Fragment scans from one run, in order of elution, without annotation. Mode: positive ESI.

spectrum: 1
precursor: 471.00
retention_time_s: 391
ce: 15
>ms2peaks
- 62.9396 | 366;
- 97.0931 | 345;
- 124.0762 | 377;
- 144.0243 | 452;
- 164.1206 | 506;
- 166.0750 | 377;
- 172.0408 | 420;
- 225.0447 | 452;
- 230.1657 | 355;
- 314.2204 | 485;
- 317.0372 | 409;
- 338.1253 | 355;
- 339.1260 | 999;
- 352.9101 | 355;
- 369.0672 | 431;
- 396.9566 | 355;
- 427.1982 | 355;
- 453.2157 | 366
END

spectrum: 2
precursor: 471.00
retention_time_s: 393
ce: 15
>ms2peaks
- 84.0446 | 661;
- 86.0955 | 999;
- 92.1269 | 678;
- 97.8663 | 525;
- 112.1183 | 542;
- 113.1068 | 542;
- 121.0646 | 638;
- 128.0532 | 593;
- 165.0075 | 525;
- 183.1454 | 627;
- 214.1707 | 678;
- 215.0273 | 661;
- 278.1973 | 610;
- 283.7805 | 542;
- 352.9770 | 576;
- 396.0852 | 576;
- 452.1823 | 610;
- 454.9347 | 539
END

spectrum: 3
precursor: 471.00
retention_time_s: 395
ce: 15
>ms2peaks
- 66.9098 | 487;
- 73.9346 | 503;
- 121.0677 | 665;
- 128.0578 | 551;
- 150.0916 | 567;
- 159.0937 | 746;
- 184.0637 | 535;
- 233.8176 | 519;
- 251.1322 | 567;
- 295.1442 | 999;
- 296.1706 | 584;
- 303.1303 | 551;
- 386.1770 | 649;
- 397.9447 | 795;
- 413.8813 | 584;
- 421.7275 | 519;
- 425.7357 | 535;
- 454.1758 | 616
END

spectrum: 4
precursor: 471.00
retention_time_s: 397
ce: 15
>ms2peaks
- 52.9202 | 557;
- 53.9955 | 557;
- 66.9125 | 507;
- 89.8898 | 606;
- 112.8559 | 491;
- 113.0590 | 491;
- 114.0671 | 999;
- 152.0459 | 507;
- 164.9840 | 540;
- 183.1495 | 606;
- 184.1352 | 540;
- 197.8415 | 491;
- 246.2361 | 507;
- 260.1093 | 573;
- 272.0623 | 770;
- 297.0297 | 917;
- 298.9118 | 589;
- 339.2395 | 606
END

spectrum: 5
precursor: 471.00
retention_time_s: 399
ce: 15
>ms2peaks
- 61.9349 | 181;
- 66.9432 | 187;
- 72.0424 | 181;
- 114.0683 | 514;
- 134.0126 | 260;
- 166.0989 | 836;
- 169.0621 | 181;
- 174.0553 | 210;
- 177.1185 | 205;
- 184.1127 | 216;
- 220.1032 | 181;
- 229.1299 | 999;
- 230.1375 | 187;
- 243.7543 | 187;
- 275.2075 | 240;
- 339.2676 | 216;
- 435.1322 | 181;
- 453.1742 | 193
END

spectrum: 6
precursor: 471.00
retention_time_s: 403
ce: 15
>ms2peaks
- 90.9122 | 296;
- 108.8611 | 182;
- 114.0666 | 661;
- 116.0707 | 581;
- 124.9927 | 245;
- 132.1768 | 256;
- 154.0116 | 199;
- 174.1382 | 251;
- 192.1884 | 199;
- 210.9777 | 245;
- 229.1178 | 335;
- 229.1285 | 999;
- 277.0928 | 182;
- 302.1770 | 285;
- 314.2199 | 302;
- 362.1432 | 194;
- 432.4653 | 228;
- 462.0143 | 216
END

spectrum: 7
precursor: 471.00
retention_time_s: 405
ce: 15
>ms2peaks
- 69.0080 | 424;
- 86.0959 | 506;
- 112.0349 | 392;
- 114.0658 | 721;
- 144.0446 | 430;
- 173.1299 | 405;
- 190.9552 | 999;
- 225.0733 | 392;
- 229.1343 | 405;
- 288.9395 | 443;
- 309.0384 | 392;
- 325.6758 | 557;
- 327.0463 | 658;
- 340.6575 | 385;
- 341.1328 | 392;
- 407.2045 | 468;
- 424.1401 | 683;
- 430.1351 | 480
END

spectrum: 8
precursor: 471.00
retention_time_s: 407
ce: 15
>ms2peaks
- 70.9833 | 439;
- 105.0668 | 573;
- 115.8793 | 455;
- 154.9322 | 999;
- 169.8765 | 441;
- 190.9501 | 529;
- 253.0660 | 426;
- 253.0760 | 602;
- 265.1992 | 426;
- 284.1703 | 455;
- 287.7687 | 426;
- 297.1440 | 573;
- 299.0000 | 500;
- 325.0742 | 470;
- 350.6501 | 485;
- 378.7426 | 543;
- 386.9644 | 441;
- 411.9954 | 529
END

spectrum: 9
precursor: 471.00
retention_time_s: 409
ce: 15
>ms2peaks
- 67.0297 | 637;
- 75.9218 | 619;
- 95.0854 | 607;
- 95.1063 | 599;
- 136.0619 | 599;
- 137.9031 | 739;
- 194.2281 | 619;
- 220.9780 | 599;
- 231.9852 | 579;
- 232.0666 | 659;
- 284.1635 | 619;
- 301.9630 | 579;
- 323.1387 | 819;
- 328.2032 | 599;
- 341.1578 | 939;
- 348.2610 | 579;
- 429.1289 | 999;
- 465.1758 | 699
END

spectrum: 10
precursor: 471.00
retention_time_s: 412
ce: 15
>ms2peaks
- 63.0607 | 662;
- 70.0654 | 895;
- 91.0542 | 569;
- 147.1597 | 395;
- 178.0178 | 383;
- 199.1081 | 453;
- 217.0707 | 441;
- 217.0992 | 465;
- 232.0713 | 511;
- 268.0341 | 383;
- 311.1523 | 558;
- 317.9678 | 383;
- 323.1390 | 999;
- 341.1516 | 418;
- 359.1711 | 651;
- 393.0189 | 407;
- 456.7436 | 476;
- 461.6947 | 407
END

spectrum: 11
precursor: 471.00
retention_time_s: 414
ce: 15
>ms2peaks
- 61.0307 | 720;
- 75.0425 | 720;
- 84.0815 | 859;
- 92.0570 | 999;
- 130.1053 | 953;
- 146.0588 | 953;
- 172.0613 | 813;
- 195.0914 | 953;
- 234.1273 | 999;
- 320.3611 | 767;
- 321.0395 | 999;
- 323.1397 | 813;
- 333.3545 | 743;
- 340.0931 | 953;
- 340.8492 | 813;
- 341.1537 | 743;
- 403.9094 | 743;
- 429.1948 | 929
END

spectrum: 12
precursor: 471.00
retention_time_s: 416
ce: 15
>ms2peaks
- 86.0972 | 519;
- 91.0846 | 432;
- 122.0773 | 432;
- 129.0778 | 576;
- 161.0665 | 475;
- 171.1547 | 533;
- 173.1310 | 576;
- 219.1345 | 504;
- 223.0444 | 447;
- 245.1073 | 490;
- 249.0961 | 490;
- 257.0130 | 835;
- 274.7880 | 475;
- 281.1414 | 461;
- 333.9735 | 999;
- 339.1993 | 548;
- 416.9898 | 533;
- 418.0256 | 447
END

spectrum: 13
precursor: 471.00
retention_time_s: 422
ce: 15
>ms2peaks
- 59.0345 | 497;
- 92.0562 | 540;
- 94.9754 | 475;
- 113.0328 | 482;
- 124.8872 | 467;
- 132.0032 | 482;
- 178.1802 | 526;
- 184.0432 | 482;
- 195.1249 | 540;
- 227.1768 | 540;
- 273.0790 | 999;
- 287.0733 | 572;
- 291.0873 | 873;
- 309.1677 | 891;
- 330.1294 | 482;
- 333.8646 | 497;
- 407.2057 | 832;
- 419.7390 | 482
END

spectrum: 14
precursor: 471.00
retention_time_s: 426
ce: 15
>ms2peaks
- 75.8754 | 564;
- 85.0994 | 604;
- 86.0986 | 853;
- 144.0137 | 669;
- 211.1520 | 656;
- 222.1332 | 551;
- 223.1545 | 643;
- 241.1295 | 656;
- 242.1356 | 528;
- 258.1519 | 905;
- 258.1584 | 999;
- 278.1974 | 559;
- 327.1268 | 538;
- 329.1751 | 761;
- 329.2266 | 604;
- 442.3148 | 646;
- 443.3198 | 577;
- 453.1699 | 538
END

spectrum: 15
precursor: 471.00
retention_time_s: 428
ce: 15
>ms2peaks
- 70.0286 | 546;
- 84.0826 | 941;
- 86.0964 | 466;
- 129.1033 | 713;
- 130.0657 | 628;
- 136.0745 | 999;
- 156.0892 | 586;
- 162.0222 | 746;
- 177.1290 | 613;
- 199.1070 | 866;
- 232.0124 | 666;
- 301.1541 | 506;
- 309.1657 | 480;
- 309.1764 | 466;
- 333.1386 | 506;
- 351.8835 | 559;
- 381.2052 | 506;
- 422.2412 | 599
END

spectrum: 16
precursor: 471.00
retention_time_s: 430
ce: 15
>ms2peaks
- 100.0901 | 375;
- 134.0662 | 388;
- 136.0757 | 514;
- 160.9948 | 562;
- 162.1127 | 407;
- 166.0720 | 320;
- 207.1467 | 330;
- 213.0447 | 320;
- 246.1012 | 446;
- 251.1064 | 543;
- 266.0149 | 330;
- 277.0598 | 446;
- 289.1603 | 330;
- 295.1544 | 999;
- 296.1993 | 372;
- 347.0870 | 330;
- 354.1445 | 359;
- 367.1761 | 378
END

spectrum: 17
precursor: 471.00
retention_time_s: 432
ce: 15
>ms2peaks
- 113.0212 | 405;
- 173.0313 | 474;
- 197.0694 | 365;
- 211.0611 | 652;
- 211.0852 | 365;
- 247.0474 | 484;
- 251.1590 | 415;
- 256.0804 | 474;
- 261.0909 | 415;
- 267.1534 | 356;
- 295.1512 | 612;
- 300.2121 | 348;
- 309.1514 | 425;
- 309.1610 | 999;
- 346.0686 | 390;
- 365.0933 | 356;
- 423.9609 | 336;
- 453.1113 | 425
END

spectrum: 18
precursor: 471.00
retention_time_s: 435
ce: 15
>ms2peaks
- 123.1356 | 507;
- 137.0274 | 537;
- 153.1122 | 611;
- 182.2055 | 522;
- 186.0619 | 552;
- 189.0249 | 611;
- 228.1048 | 507;
- 243.1288 | 507;
- 250.1074 | 626;
- 259.0689 | 581;
- 295.1503 | 788;
- 309.0779 | 716;
- 309.1337 | 656;
- 309.1558 | 593;
- 316.9669 | 581;
- 331.8012 | 581;
- 367.2026 | 716;
- 453.1807 | 999
END

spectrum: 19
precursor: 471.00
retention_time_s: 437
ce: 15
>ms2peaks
- 61.9260 | 619;
- 98.0962 | 436;
- 130.0650 | 619;
- 131.1186 | 534;
- 137.0295 | 518;
- 157.0980 | 858;
- 158.0598 | 563;
- 173.0285 | 520;
- 238.0708 | 478;
- 249.0991 | 999;
- 268.0342 | 647;
- 275.0774 | 577;
- 293.1528 | 602;
- 295.1082 | 661;
- 309.1656 | 788;
- 314.1485 | 492;
- 382.2142 | 535;
- 386.1204 | 464
END

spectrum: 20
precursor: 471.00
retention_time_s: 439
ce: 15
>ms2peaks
- 123.8870 | 463;
- 146.1044 | 536;
- 151.1165 | 507;
- 154.9135 | 434;
- 156.0959 | 463;
- 170.0524 | 449;
- 196.0293 | 637;
- 221.0876 | 483;
- 239.0952 | 563;
- 239.1053 | 542;
- 265.0941 | 594;
- 274.1212 | 594;
- 283.0849 | 941;
- 289.0205 | 449;
- 342.1031 | 739;
- 356.0722 | 536;
- 381.2100 | 999;
- 389.0994 | 460
END

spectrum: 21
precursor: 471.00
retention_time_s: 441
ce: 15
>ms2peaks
- 62.0303 | 551;
- 91.0509 | 913;
- 108.9988 | 534;
- 112.0756 | 620;
- 136.9256 | 568;
- 180.9470 | 613;
- 187.9359 | 517;
- 197.0442 | 603;
- 245.2930 | 534;
- 249.2716 | 534;
- 259.0766 | 517;
- 265.0964 | 689;
- 283.1051 | 999;
- 337.9587 | 517;
- 339.0832 | 534;
- 344.7357 | 517;
- 351.9572 | 534;
- 379.0056 | 534
END

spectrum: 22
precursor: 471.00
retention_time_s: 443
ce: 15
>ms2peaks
- 95.0867 | 796;
- 110.8473 | 796;
- 119.0855 | 710;
- 183.0333 | 731;
- 197.0497 | 731;
- 197.0834 | 860;
- 198.0929 | 796;
- 212.1327 | 753;
- 223.1169 | 753;
- 227.1798 | 774;
- 239.0937 | 710;
- 265.0726 | 946;
- 278.1068 | 800;
- 282.1006 | 999;
- 283.0828 | 710;
- 284.2109 | 710;
- 318.3495 | 774;
- 367.1232 | 818
END

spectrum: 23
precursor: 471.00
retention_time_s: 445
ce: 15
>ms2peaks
- 69.9791 | 162;
- 84.0453 | 198;
- 195.7684 | 145;
- 199.0769 | 145;
- 213.1230 | 263;
- 213.2673 | 145;
- 220.0630 | 141;
- 239.0790 | 158;
- 265.0658 | 999;
- 282.0965 | 259;
- 296.2100 | 182;
- 303.1713 | 188;
- 309.1830 | 158;
- 350.1053 | 150;
- 374.2330 | 186;
- 400.1213 | 190;
- 400.1359 | 267;
- 401.1440 | 268
END

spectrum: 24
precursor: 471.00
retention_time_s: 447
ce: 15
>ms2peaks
- 122.0255 | 369;
- 122.0292 | 418;
- 151.0960 | 300;
- 164.0814 | 315;
- 183.1518 | 308;
- 199.0891 | 300;
- 205.1100 | 308;
- 229.1197 | 270;
- 252.1854 | 270;
- 265.0699 | 999;
- 269.0353 | 285;
- 278.1942 | 278;
- 295.0906 | 336;
- 295.1510 | 503;
- 309.1407 | 360;
- 309.1773 | 841;
- 373.1039 | 338;
- 400.1314 | 732
END

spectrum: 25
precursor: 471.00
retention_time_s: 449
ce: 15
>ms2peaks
- 56.9708 | 463;
- 71.9627 | 492;
- 93.0704 | 999;
- 151.0778 | 579;
- 173.8987 | 463;
- 211.1028 | 782;
- 217.0741 | 521;
- 233.0450 | 767;
- 234.0768 | 463;
- 236.1414 | 478;
- 266.0762 | 507;
- 280.1204 | 594;
- 309.1692 | 927;
- 314.2256 | 536;
- 370.9528 | 550;
- 396.1724 | 565;
- 408.1560 | 579;
- 453.1969 | 854
END

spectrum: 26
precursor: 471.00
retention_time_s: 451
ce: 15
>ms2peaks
- 116.0708 | 450;
- 135.0237 | 566;
- 144.9728 | 464;
- 213.0983 | 464;
- 221.0867 | 523;
- 253.1233 | 464;
- 256.0873 | 711;
- 260.1627 | 738;
- 263.1401 | 537;
- 263.1628 | 668;
- 270.1234 | 657;
- 279.0829 | 464;
- 288.1982 | 493;
- 298.0960 | 508;
- 309.1636 | 508;
- 309.1711 | 999;
- 416.1779 | 493;
- 453.2047 | 697
END

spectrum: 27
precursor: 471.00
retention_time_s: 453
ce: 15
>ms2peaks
- 64.0694 | 568;
- 99.8939 | 551;
- 141.0952 | 551;
- 189.1294 | 551;
- 217.0384 | 741;
- 222.1034 | 655;
- 235.0860 | 689;
- 236.1012 | 689;
- 243.0447 | 603;
- 264.1908 | 706;
- 297.0612 | 999;
- 309.1675 | 620;
- 340.1506 | 603;
- 341.3071 | 568;
- 409.2189 | 637;
- 416.4987 | 551;
- 417.3401 | 551;
- 462.0814 | 586
END

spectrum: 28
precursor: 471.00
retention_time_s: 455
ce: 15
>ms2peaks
- 86.0977 | 666;
- 98.0614 | 999;
- 148.0782 | 613;
- 151.0636 | 963;
- 157.8289 | 543;
- 170.0561 | 543;
- 175.1359 | 543;
- 190.0841 | 543;
- 221.1590 | 736;
- 222.1351 | 631;
- 249.1045 | 648;
- 263.0935 | 651;
- 265.1402 | 929;
- 278.1436 | 666;
- 291.1090 | 578;
- 352.7223 | 736;
- 371.1401 | 578;
- 413.1897 | 561
END

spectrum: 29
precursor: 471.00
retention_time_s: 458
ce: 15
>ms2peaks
- 132.0807 | 795;
- 148.0370 | 592;
- 154.0737 | 555;
- 187.8135 | 555;
- 229.1069 | 999;
- 263.1411 | 906;
- 269.0490 | 555;
- 275.0949 | 758;
- 279.1606 | 555;
- 295.1562 | 758;
- 309.1061 | 572;
- 309.1131 | 796;
- 309.1620 | 703;
- 317.8532 | 629;
- 323.6857 | 555;
- 325.0906 | 555;
- 333.1359 | 592;
- 427.2100 | 888
END

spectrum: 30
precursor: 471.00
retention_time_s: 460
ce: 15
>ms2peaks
- 87.0643 | 454;
- 135.0807 | 609;
- 221.0908 | 402;
- 229.0942 | 415;
- 243.7763 | 402;
- 268.9617 | 402;
- 273.0776 | 557;
- 275.0962 | 480;
- 291.0806 | 486;
- 291.0905 | 999;
- 293.1067 | 674;
- 309.0984 | 609;
- 311.1148 | 592;
- 316.0554 | 428;
- 329.2067 | 402;
- 351.1126 | 544;
- 355.1310 | 415;
- 361.3827 | 402
END

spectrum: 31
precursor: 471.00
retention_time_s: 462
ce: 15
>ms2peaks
- 102.1328 | 413;
- 177.0108 | 516;
- 211.1044 | 877;
- 221.1494 | 477;
- 248.1203 | 999;
- 257.0689 | 451;
- 273.0775 | 619;
- 273.7647 | 438;
- 275.0905 | 580;
- 279.0925 | 593;
- 291.0860 | 517;
- 293.1084 | 580;
- 305.7873 | 464;
- 311.1113 | 458;
- 342.9984 | 425;
- 351.1131 | 516;
- 358.1745 | 645;
- 453.1869 | 425
END

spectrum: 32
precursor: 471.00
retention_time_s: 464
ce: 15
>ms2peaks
- 50.0682 | 563;
- 58.8938 | 618;
- 65.0840 | 563;
- 86.0953 | 763;
- 108.0509 | 563;
- 138.0475 | 600;
- 188.1195 | 654;
- 213.1272 | 708;
- 226.0868 | 572;
- 259.0811 | 817;
- 275.0927 | 854;
- 302.0987 | 672;
- 350.1120 | 999;
- 362.7480 | 581;
- 369.1191 | 654;
- 393.1145 | 581;
- 425.2740 | 654;
- 457.4560 | 581
END

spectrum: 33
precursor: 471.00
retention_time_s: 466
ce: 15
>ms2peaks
- 64.9751 | 607;
- 86.9964 | 607;
- 113.9851 | 999;
- 120.9582 | 607;
- 144.8951 | 646;
- 169.0968 | 627;
- 185.0273 | 764;
- 213.2426 | 627;
- 229.9242 | 607;
- 230.1018 | 646;
- 230.2832 | 607;
- 248.0896 | 627;
- 274.9151 | 627;
- 284.9882 | 607;
- 291.0930 | 673;
- 395.7407 | 607;
- 414.9149 | 705;
- 453.1474 | 764
END

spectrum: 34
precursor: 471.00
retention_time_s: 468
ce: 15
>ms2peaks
- 71.9208 | 543;
- 76.0167 | 526;
- 80.0393 | 526;
- 81.8981 | 613;
- 84.1183 | 578;
- 103.9663 | 543;
- 127.1178 | 561;
- 178.9268 | 526;
- 180.0476 | 596;
- 184.0954 | 526;
- 266.8672 | 526;
- 291.0739 | 561;
- 297.0537 | 999;
- 348.7184 | 561;
- 409.7891 | 561;
- 419.5060 | 666;
- 462.7927 | 561;
- 466.4503 | 578
END

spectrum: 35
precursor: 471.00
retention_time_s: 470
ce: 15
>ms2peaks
- 92.0487 | 599;
- 94.9517 | 619;
- 103.0530 | 999;
- 106.1009 | 619;
- 159.1165 | 899;
- 180.8188 | 619;
- 243.2237 | 639;
- 245.9732 | 619;
- 269.1272 | 719;
- 271.9987 | 679;
- 314.8237 | 599;
- 317.0500 | 599;
- 344.0915 | 639;
- 398.4808 | 599;
- 409.2113 | 659;
- 409.6800 | 679;
- 429.0305 | 599;
- 436.7179 | 619
END

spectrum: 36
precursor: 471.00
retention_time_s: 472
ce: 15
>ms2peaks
- 60.9126 | 699;
- 61.0562 | 739;
- 70.0668 | 699;
- 98.0214 | 721;
- 105.1161 | 699;
- 118.1434 | 999;
- 121.1026 | 861;
- 185.2317 | 699;
- 197.0063 | 744;
- 209.8068 | 745;
- 211.2111 | 721;
- 215.9348 | 699;
- 232.1331 | 838;
- 234.8409 | 699;
- 336.3984 | 745;
- 352.1435 | 861;
- 437.7370 | 721;
- 459.4411 | 721
END

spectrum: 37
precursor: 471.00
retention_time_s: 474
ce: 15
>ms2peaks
- 67.0214 | 551;
- 70.9497 | 517;
- 85.9607 | 740;
- 95.0115 | 534;
- 115.9356 | 568;
- 132.0830 | 586;
- 169.1048 | 568;
- 174.8183 | 568;
- 176.0375 | 568;
- 243.0412 | 534;
- 285.0975 | 672;
- 288.9613 | 740;
- 350.1187 | 689;
- 378.6863 | 568;
- 410.3418 | 568;
- 429.8894 | 551;
- 432.2391 | 999;
- 439.7415 | 551
END

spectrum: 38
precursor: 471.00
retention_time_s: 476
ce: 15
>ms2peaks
- 53.0490 | 943;
- 105.0676 | 943;
- 124.0388 | 861;
- 131.0146 | 833;
- 224.1742 | 888;
- 226.0427 | 850;
- 228.1687 | 943;
- 232.1032 | 888;
- 234.9213 | 833;
- 245.7494 | 861;
- 354.2314 | 915;
- 378.4333 | 915;
- 378.8091 | 888;
- 379.9781 | 888;
- 398.4671 | 999;
- 436.7824 | 861;
- 455.7861 | 861;
- 457.0686 | 861
END

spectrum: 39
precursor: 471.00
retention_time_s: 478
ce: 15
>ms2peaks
- 102.0513 | 743;
- 118.0013 | 871;
- 133.9605 | 743;
- 157.9573 | 819;
- 166.0500 | 768;
- 182.0686 | 819;
- 213.0439 | 743;
- 248.2740 | 768;
- 264.0079 | 794;
- 266.8445 | 794;
- 286.2524 | 819;
- 289.1838 | 845;
- 308.1420 | 774;
- 309.1567 | 895;
- 337.1298 | 948;
- 341.1176 | 897;
- 419.1968 | 768;
- 435.1320 | 999
END

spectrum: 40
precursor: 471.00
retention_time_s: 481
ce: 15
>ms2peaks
- 121.8440 | 702;
- 122.0949 | 617;
- 126.1415 | 999;
- 188.2335 | 702;
- 206.0829 | 829;
- 230.1491 | 702;
- 231.0707 | 723;
- 252.1486 | 659;
- 266.2301 | 638;
- 272.0857 | 914;
- 299.9257 | 638;
- 307.0004 | 659;
- 336.9709 | 638;
- 337.1615 | 659;
- 355.7566 | 638;
- 398.7085 | 787;
- 415.8683 | 638;
- 445.2818 | 935
END

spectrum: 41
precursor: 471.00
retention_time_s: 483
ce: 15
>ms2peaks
- 71.0959 | 368;
- 86.0972 | 999;
- 93.8665 | 368;
- 133.1432 | 368;
- 135.8388 | 368;
- 175.0784 | 618;
- 199.1796 | 569;
- 210.0811 | 390;
- 227.1763 | 595;
- 231.0773 | 428;
- 236.7560 | 559;
- 255.0537 | 416;
- 255.0723 | 476;
- 286.8821 | 416;
- 287.0186 | 368;
- 309.1640 | 832;
- 312.0936 | 368;
- 429.9107 | 452
END

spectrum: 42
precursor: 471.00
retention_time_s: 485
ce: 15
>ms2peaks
- 85.0296 | 999;
- 129.0706 | 875;
- 146.0587 | 714;
- 148.1182 | 589;
- 171.8025 | 589;
- 179.0585 | 607;
- 199.1850 | 787;
- 212.1283 | 714;
- 227.1774 | 928;
- 233.0977 | 803;
- 245.1850 | 928;
- 267.0702 | 731;
- 282.1121 | 660;
- 296.2646 | 571;
- 312.1543 | 589;
- 326.1203 | 981;
- 407.2358 | 571;
- 458.2273 | 571
END

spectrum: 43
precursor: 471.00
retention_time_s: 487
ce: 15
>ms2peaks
- 73.1040 | 290;
- 86.0946 | 290;
- 89.9582 | 999;
- 145.0503 | 350;
- 150.0566 | 289;
- 157.0570 | 265;
- 163.1934 | 307;
- 167.9163 | 265;
- 176.8380 | 265;
- 188.9468 | 273;
- 190.0279 | 487;
- 203.0550 | 273;
- 234.1508 | 401;
- 284.1153 | 282;
- 293.0483 | 265;
- 369.7536 | 393;
- 414.4656 | 273;
- 431.0153 | 290
END

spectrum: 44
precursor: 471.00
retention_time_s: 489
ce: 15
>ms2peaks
- 82.9025 | 352;
- 91.1209 | 341;
- 94.9434 | 341;
- 103.9457 | 534;
- 112.0843 | 363;
- 141.9725 | 352;
- 194.8391 | 352;
- 222.1365 | 386;
- 247.0850 | 466;
- 287.9309 | 352;
- 291.1906 | 409;
- 309.1096 | 420;
- 309.1665 | 999;
- 330.2764 | 341;
- 339.1331 | 454;
- 410.1912 | 477;
- 422.9046 | 390;
- 441.9377 | 432
END

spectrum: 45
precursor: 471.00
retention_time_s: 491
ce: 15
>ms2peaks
- 70.0848 | 542;
- 136.0005 | 643;
- 147.1156 | 999;
- 165.1027 | 660;
- 175.1241 | 542;
- 183.0615 | 542;
- 192.0686 | 679;
- 194.0813 | 592;
- 202.1308 | 592;
- 212.1500 | 660;
- 241.0922 | 660;
- 261.0972 | 559;
- 273.1715 | 660;
- 292.7027 | 559;
- 309.1633 | 980;
- 330.2150 | 694;
- 356.7603 | 559;
- 360.1089 | 897
END

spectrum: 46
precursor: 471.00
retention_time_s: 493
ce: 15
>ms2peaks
- 128.0373 | 555;
- 171.0656 | 745;
- 184.0876 | 523;
- 197.0842 | 507;
- 198.1320 | 571;
- 214.0606 | 682;
- 257.9416 | 492;
- 258.0743 | 523;
- 263.8921 | 507;
- 291.1757 | 508;
- 291.1886 | 523;
- 309.1658 | 999;
- 346.2691 | 476;
- 358.3459 | 476;
- 379.1564 | 539;
- 419.2282 | 555;
- 425.2311 | 507;
- 439.2021 | 492
END

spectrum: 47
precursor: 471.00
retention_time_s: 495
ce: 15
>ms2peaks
- 86.0359 | 508;
- 110.0725 | 884;
- 137.0936 | 622;
- 185.0440 | 557;
- 211.1226 | 671;
- 230.2357 | 540;
- 230.2612 | 523;
- 235.0967 | 491;
- 269.1029 | 655;
- 273.1642 | 835;
- 290.1760 | 639;
- 291.1239 | 606;
- 291.1502 | 606;
- 303.1216 | 524;
- 309.1452 | 540;
- 309.1673 | 999;
- 309.2087 | 786;
- 313.3867 | 557
END

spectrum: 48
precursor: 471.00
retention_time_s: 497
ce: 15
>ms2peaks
- 63.0472 | 479;
- 68.9488 | 511;
- 93.9582 | 527;
- 105.0635 | 495;
- 119.0877 | 495;
- 191.7931 | 495;
- 198.0422 | 575;
- 269.1044 | 639;
- 309.1885 | 495;
- 309.1992 | 999;
- 321.1139 | 543;
- 351.1562 | 543;
- 373.1260 | 606;
- 374.7033 | 957;
- 396.1128 | 718;
- 429.8784 | 543;
- 452.1552 | 559;
- 454.8486 | 495
END

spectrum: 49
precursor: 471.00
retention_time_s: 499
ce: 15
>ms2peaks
- 61.9634 | 526;
- 81.9658 | 526;
- 109.0975 | 596;
- 116.1171 | 526;
- 133.0654 | 526;
- 176.0816 | 561;
- 199.0743 | 753;
- 223.0620 | 701;
- 241.1068 | 561;
- 245.1036 | 543;
- 255.1662 | 999;
- 265.1419 | 579;
- 294.1322 | 596;
- 349.2080 | 631;
- 349.7140 | 526;
- 353.3420 | 526;
- 413.6526 | 526;
- 452.0886 | 579
END

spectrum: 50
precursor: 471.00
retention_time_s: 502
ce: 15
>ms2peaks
- 89.8911 | 626;
- 131.1698 | 418;
- 137.9227 | 584;
- 166.9816 | 418;
- 171.0013 | 501;
- 180.0946 | 668;
- 195.1064 | 473;
- 243.1095 | 390;
- 290.1814 | 529;
- 309.1658 | 418;
- 309.1765 | 515;
- 309.1998 | 999;
- 315.9573 | 418;
- 328.6519 | 404;
- 382.7219 | 431;
- 407.3001 | 515;
- 410.2347 | 431;
- 427.5117 | 404
END

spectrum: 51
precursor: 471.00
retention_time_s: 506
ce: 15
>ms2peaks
- 60.9133 | 170;
- 75.0935 | 190;
- 104.0566 | 173;
- 153.8145 | 271;
- 165.0125 | 202;
- 166.0964 | 196;
- 181.0432 | 167;
- 232.0781 | 190;
- 263.0661 | 167;
- 309.1660 | 622;
- 309.2043 | 999;
- 345.0725 | 207;
- 351.0948 | 294;
- 385.0854 | 173;
- 390.3904 | 184;
- 406.3085 | 219;
- 439.0205 | 236;
- 441.1987 | 213
END

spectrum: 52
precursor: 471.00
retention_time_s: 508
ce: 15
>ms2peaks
- 71.9115 | 389;
- 72.9404 | 402;
- 84.9808 | 428;
- 147.0807 | 402;
- 148.0285 | 467;
- 212.1313 | 441;
- 231.0768 | 389;
- 251.1466 | 480;
- 262.9567 | 610;
- 263.8607 | 441;
- 277.0938 | 402;
- 291.1877 | 468;
- 300.8394 | 402;
- 309.1660 | 649;
- 309.2012 | 999;
- 318.1816 | 389;
- 354.9601 | 389;
- 372.4398 | 389
END

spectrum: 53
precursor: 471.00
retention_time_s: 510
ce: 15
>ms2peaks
- 83.9883 | 333;
- 146.0673 | 398;
- 203.8350 | 344;
- 237.0309 | 462;
- 243.0899 | 666;
- 245.0925 | 516;
- 254.8384 | 329;
- 276.2178 | 344;
- 291.0659 | 408;
- 309.1999 | 698;
- 350.0107 | 365;
- 374.7947 | 354;
- 378.1526 | 752;
- 379.1581 | 999;
- 380.1552 | 505;
- 385.0728 | 333;
- 404.8845 | 344;
- 453.2522 | 333
END

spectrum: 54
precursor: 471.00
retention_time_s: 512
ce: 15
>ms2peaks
- 55.0180 | 833;
- 57.8974 | 574;
- 123.0739 | 555;
- 165.0905 | 611;
- 190.0704 | 574;
- 233.9445 | 574;
- 273.1259 | 999;
- 297.2321 | 629;
- 309.1669 | 759;
- 324.0540 | 574;
- 331.3565 | 592;
- 357.1458 | 600;
- 359.9428 | 648;
- 378.1471 | 611;
- 380.1573 | 682;
- 433.8614 | 611;
- 436.2153 | 592;
- 442.9460 | 592
END

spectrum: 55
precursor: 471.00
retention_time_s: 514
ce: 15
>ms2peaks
- 71.0449 | 669;
- 76.9510 | 606;
- 92.0638 | 627;
- 99.1185 | 606;
- 108.0682 | 665;
- 118.9873 | 627;
- 124.8791 | 732;
- 178.0387 | 626;
- 178.0504 | 794;
- 185.1449 | 648;
- 243.0861 | 999;
- 243.0922 | 861;
- 244.0923 | 669;
- 246.1724 | 606;
- 269.1181 | 836;
- 293.2461 | 690;
- 335.1818 | 648;
- 377.1820 | 711
END

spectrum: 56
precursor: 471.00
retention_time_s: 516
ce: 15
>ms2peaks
- 68.9972 | 681;
- 98.9749 | 861;
- 116.9294 | 681;
- 122.9155 | 681;
- 131.8729 | 726;
- 133.1474 | 726;
- 191.0353 | 681;
- 224.9533 | 704;
- 250.1557 | 726;
- 252.8038 | 681;
- 273.0760 | 999;
- 274.1081 | 726;
- 307.1159 | 772;
- 309.1699 | 704;
- 309.2001 | 886;
- 315.8013 | 787;
- 347.2152 | 818;
- 456.7154 | 772
END

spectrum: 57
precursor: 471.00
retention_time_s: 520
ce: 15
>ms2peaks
- 59.0745 | 738;
- 93.0718 | 999;
- 95.0861 | 690;
- 119.8675 | 690;
- 175.1096 | 714;
- 181.9265 | 714;
- 222.1402 | 809;
- 256.1973 | 904;
- 258.0970 | 714;
- 294.1790 | 785;
- 307.0575 | 833;
- 332.3087 | 857;
- 344.7275 | 690;
- 347.8505 | 766;
- 368.4226 | 761;
- 447.4737 | 758;
- 453.3030 | 714;
- 463.3205 | 904
END

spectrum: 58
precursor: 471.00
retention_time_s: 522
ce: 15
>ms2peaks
- 73.0213 | 553;
- 94.9613 | 536;
- 107.9011 | 814;
- 125.9644 | 610;
- 131.9031 | 573;
- 180.1827 | 610;
- 203.0508 | 943;
- 249.7685 | 610;
- 264.7994 | 573;
- 281.2346 | 573;
- 289.0880 | 555;
- 309.1999 | 999;
- 323.6723 | 592;
- 369.0542 | 981;
- 402.2990 | 573;
- 407.2291 | 629;
- 449.8865 | 870;
- 462.9397 | 573
END

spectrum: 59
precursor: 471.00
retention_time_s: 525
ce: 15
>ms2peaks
- 69.0789 | 500;
- 78.0021 | 444;
- 85.0320 | 430;
- 95.0857 | 430;
- 107.0859 | 444;
- 131.0110 | 416;
- 148.0041 | 430;
- 177.0555 | 486;
- 189.1143 | 541;
- 203.0523 | 999;
- 227.9925 | 458;
- 306.1380 | 486;
- 309.1984 | 730;
- 309.2051 | 906;
- 322.2156 | 472;
- 399.1940 | 541;
- 402.1868 | 610;
- 430.1728 | 495
END

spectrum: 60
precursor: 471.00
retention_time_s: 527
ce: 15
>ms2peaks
- 77.0975 | 526;
- 83.0310 | 508;
- 115.9966 | 561;
- 128.0328 | 526;
- 133.9922 | 526;
- 134.0247 | 508;
- 229.1222 | 526;
- 255.8631 | 649;
- 283.0962 | 718;
- 299.7852 | 526;
- 307.1145 | 579;
- 308.1914 | 684;
- 311.2404 | 544;
- 334.2024 | 526;
- 403.0364 | 999;
- 426.2146 | 771;
- 436.8805 | 526;
- 446.4797 | 526
END

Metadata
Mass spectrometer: Waters SYNAPT G2-S
